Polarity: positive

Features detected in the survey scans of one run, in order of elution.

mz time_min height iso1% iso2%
210.934 5.57 8.9e0 - -
112.017 5.58 3.6e1 - -
102.028 5.58 1.5e1 - -
141.965 5.59 5.9e1 - -
258.891 5.61 1.2e1 - -
100.509 5.62 1.4e1 - -
139.031 5.63 1.6e1 - -
129.048 5.63 1.0e1 - -
101.055 5.63 8.2e0 - -
113.969 5.66 4.3e1 - -
128.953 5.67 2.9e1 - -
159.973 5.67 2.3e1 - -
145.935 5.68 1.3e1 - -
113.003 5.68 6.0e0 - -
666.200 5.68 5.1e0 - -
143.973 5.74 1.1e1 - -
176.977 5.74 5.1e0 - -
112.959 5.75 1.0e1 - -
141.964 5.76 4.8e1 - -
331.245 5.78 4.1e0 - -
112.518 5.78 7.6e0 - -
154.995 5.79 2.0e1 - -
139.029 5.79 1.5e1 - -
113.965 5.81 4.0e1 - -
141.962 5.82 5.7e1 - -
186.958 5.83 7.7e1 - -
112.015 5.83 4.7e1 - -
182.982 5.83 2.1e1 - -
128.989 5.85 8.1e0 - -
128.952 5.87 4.0e1 - -
142.954 5.87 9.1e0 - -
351.094 5.88 6.1e0 - -
165.072 5.88 4.1e0 - -
171.984 5.89 2.4e1 - -
129.999 5.89 9.9e0 - -
110.019 5.91 4.1e1 - -
111.981 5.91 1.5e1 - -
145.948 5.91 1.3e1 - -
113.015 5.92 1.2e1 - -
102.006 5.92 1.1e1 - -
102.092 5.95 5.1e0 - -
129.041 5.96 7.1e0 - -
149.965 5.97 1.9e1 - -
687.274 5.97 5.1e0 - -
113.967 5.99 4.1e1 - -
140.973 6.00 7.9e0 - -
112.974 6.00 7.1e0 - -
172.985 6.00 1.5e1 - -
1469.493 6.00 9.1e0 - -
117.930 6.00 5.4e0 - -
113.010 6.01 7.1e0 - -
199.982 6.01 6.1e0 - -
186.959 6.02 8.4e1 - -
141.956 6.02 4.1e1 - -
104.500 6.02 5.9e0 - -
115.970 6.02 4.1e0 - -
101.049 6.03 9.7e0 - -
102.521 6.03 5.1e0 - -
111.979 6.05 9.0e0 - -
681.206 6.06 9.1e0 - -
272.191 6.07 1.3e1 - -
101.066 6.07 4.1e0 - -
159.968 6.08 2.0e1 - -
114.973 6.08 1.1e1 - -
152.987 6.08 6.1e0 - -
182.982 6.09 2.5e1 - -
391.311 6.09 6.1e0 - -
236.931 6.11 1.4e1 - -
101.044 6.11 1.1e1 - -
131.971 6.11 7.0e0 - -
112.009 6.12 2.5e1 - -
239.911 6.12 4.1e0 - -
100.508 6.13 1.8e1 - -
140.962 6.13 7.0e0 - -
143.960 6.16 1.5e1 - -
156.958 6.16 1.5e1 - -
145.955 6.17 1.0e1 - -
110.018 6.18 3.8e1 - -
169.976 6.20 2.0e1 - -
172.007 6.21 2.5e1 - -
112.960 6.21 8.1e0 - -
151.946 6.21 8.1e0 - -
125.978 6.22 7.1e0 - -
117.945 6.22 6.8e0 - -
1461.798 6.22 4.1e0 - -
303.869 6.22 1.2e1 - -
113.964 6.23 3.9e1 - -
200.998 6.23 1.4e1 - -
145.924 6.23 8.6e0 - -
234.966 6.23 7.5e0 - -
236.933 6.24 1.7e1 - -
113.013 6.24 8.4e0 - -
112.020 6.25 5.0e1 - -
201.031 6.25 9.3e0 - -
129.033 6.25 5.1e0 - -
172.970 6.26 1.1e1 - -
343.107 6.26 5.1e0 - -
149.957 6.27 2.0e1 - -
193.936 6.27 4.1e0 - -
112.510 6.28 6.3e0 - -
158.002 6.29 2.9e1 - -
179.149 6.29 2.3e1 - -
111.528 6.29 8.0e0 - -
711.201 6.30 1.1e1 - -
113.967 6.33 3.8e1 - -
124.951 6.34 4.1e0 - -
112.016 6.35 4.8e1 - -
139.022 6.35 1.4e1 - -
147.963 6.36 9.5e0 - -
527.155 6.37 7.1e0 - -
100.509 6.38 1.4e1 - -
112.960 6.38 7.5e0 - -
149.968 6.38 2.2e1 - -
172.979 6.38 1.3e1 - -
102.512 6.39 7.1e0 - -
113.966 6.40 6.0e1 - -
130.964 6.42 8.6e1 - -
114.969 6.42 1.1e1 - -
157.034 6.42 7.3e0 - -
201.009 6.43 1.3e1 - -
141.965 6.47 5.8e1 - -
149.956 6.47 1.8e1 - -
157.040 6.47 9.1e0 - -
158.000 6.49 3.4e1 - -
100.010 6.49 9.1e0 - -
730.132 6.49 6.1e0 - -
203.014 6.49 4.5e0 - -
236.932 6.49 1.2e1 - -
147.980 6.49 1.0e1 - -
129.041 6.50 1.1e1 - -
158.006 6.53 3.0e1 - -
238.947 6.53 6.1e0 - -
111.978 6.54 1.7e1 - -
113.968 6.55 4.1e1 - -
101.043 6.55 1.4e1 - -
160.985 6.55 5.1e0 - -
182.979 6.56 2.1e1 - -
102.090 6.57 8.8e0 - -
114.968 6.57 7.5e0 - -
142.968 6.58 4.1e0 - -
117.930 6.59 5.1e0 - -
131.968 6.60 6.1e0 - -
114.977 6.61 1.1e1 - -
129.039 6.62 1.1e1 - -
171.997 6.65 2.9e1 - -
142.981 6.67 7.1e0 - -
154.986 6.68 2.0e1 - -
199.995 6.69 1.5e1 - -
124.958 6.69 8.2e0 - -
110.523 6.69 8.1e0 - -
112.015 6.71 6.6e1 - -
142.968 6.71 9.9e0 - -
208.934 6.71 7.1e0 - -
144.986 6.71 5.1e0 - -
149.947 6.71 1.6e1 - -
115.974 6.72 9.1e0 - -
139.035 6.72 8.4e0 - -
147.968 6.73 6.4e0 - -
210.948 6.73 5.1e0 - -
284.923 6.75 6.1e0 - -
140.948 6.75 4.1e0 - -
110.018 6.77 4.4e1 - -
126.979 6.77 6.1e0 - -
141.964 6.78 6.1e1 - -
102.008 6.78 9.0e0 - -
145.927 6.79 1.3e1 - -
154.003 6.79 5.1e0 - -
102.021 6.81 1.3e1 - -
139.989 6.81 1.3e1 - -
111.976 6.82 1.4e1 - -
130.007 6.83 1.3e1 - -
112.518 6.86 1.4e1 - -
130.012 6.86 1.3e1 - -
169.975 6.86 1.3e1 - -
171.992 6.87 3.0e1 - -
156.962 6.87 2.3e1 - -
1433.559 6.87 3.0e0 - -
303.884 6.87 2.1e1 - -
113.021 6.87 1.3e1 - -
172.996 6.87 9.8e0 - -
101.069 6.87 6.9e0 - -
154.987 6.90 2.9e1 - -
125.976 6.90 4.5e0 - -
113.967 6.91 5.1e1 - -
139.025 6.92 1.0e1 - -
127.978 6.93 5.1e0 - -
112.020 6.96 5.4e1 - -
102.513 6.97 8.1e0 - -
128.950 6.98 3.0e1 - -
143.958 6.98 1.6e1 - -
143.976 6.98 8.7e0 - -
236.941 6.98 1.7e1 - -
171.997 7.00 3.7e1 - -
111.537 7.00 6.7e0 - -
112.516 7.01 9.3e0 - -
113.026 7.01 7.7e0 - -
112.019 7.04 5.8e1 - -
156.974 7.04 3.0e1 - -
201.007 7.04 1.7e1 - -
230.950 7.04 7.1e0 - -
